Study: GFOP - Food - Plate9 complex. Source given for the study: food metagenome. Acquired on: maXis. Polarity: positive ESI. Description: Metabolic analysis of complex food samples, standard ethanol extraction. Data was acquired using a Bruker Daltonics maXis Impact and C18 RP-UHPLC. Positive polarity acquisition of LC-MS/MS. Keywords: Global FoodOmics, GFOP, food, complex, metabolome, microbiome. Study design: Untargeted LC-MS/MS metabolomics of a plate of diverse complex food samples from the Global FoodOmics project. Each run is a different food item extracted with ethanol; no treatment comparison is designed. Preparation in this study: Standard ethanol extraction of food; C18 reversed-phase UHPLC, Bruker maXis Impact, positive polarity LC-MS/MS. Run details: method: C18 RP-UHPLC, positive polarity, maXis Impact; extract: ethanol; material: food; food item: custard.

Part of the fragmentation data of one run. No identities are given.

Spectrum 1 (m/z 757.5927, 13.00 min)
**Top (above 50% of base peak)** 757.5951
**Mid (4-15%)** 184.0744; 319.2231; 321.2435; 477.3579; 501.3517; 529.3873; 755.4584
**Low (below 4%)** 476.3402; 530.3888; 641.5106; 691.5426; 754.5512; 755.5788

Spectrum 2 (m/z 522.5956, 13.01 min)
**Top (above 50% of base peak)** 522.5955
**Low (below 4%)** 270.3151; 381.3376; 520.5507; 520.5878

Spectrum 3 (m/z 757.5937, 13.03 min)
**Top (above 50% of base peak)** 757.5977
**Mid (4-15%)** 184.0729; 319.2247; 321.2421; 755.4575
**Low (below 4%)** 437.3546; 439.3784; 475.3460; 501.3578; 613.4688; 691.5430; 754.4911; 755.5695

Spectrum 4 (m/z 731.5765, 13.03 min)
**Top (above 50% of base peak)** 731.5796
**Mid (4-15%)** 184.0716; 321.2386; 411.3507; 475.3393; 615.4896; 727.9789; 729.5634
**Low (below 4%)** 323.2580; 437.3645; 447.3326; 477.3623; 643.5378; 728.4682

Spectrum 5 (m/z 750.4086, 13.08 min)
**Top (above 50% of base peak)** 709.3817
**High (15-50%)** 710.3849; 711.3820; 712.3841
**Low (below 4%)** 184.0744; 606.5449; 693.3517; 713.3838; 747.5701

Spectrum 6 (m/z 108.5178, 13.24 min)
**Top (above 50% of base peak)** 57.9373; 97.0104
**High (15-50%)** 72.9389; 90.9479; 96.0107; 99.9464; 106.0127

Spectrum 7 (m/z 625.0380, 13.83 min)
**Top (above 50% of base peak)** 622.0290
**High (15-50%)** 623.0312
**Mid (4-15%)** 540.0062
**Low (below 4%)** 393.9715; 413.9751; 415.9731; 455.9866; 475.9926; 477.9897; 541.0101; 558.0171
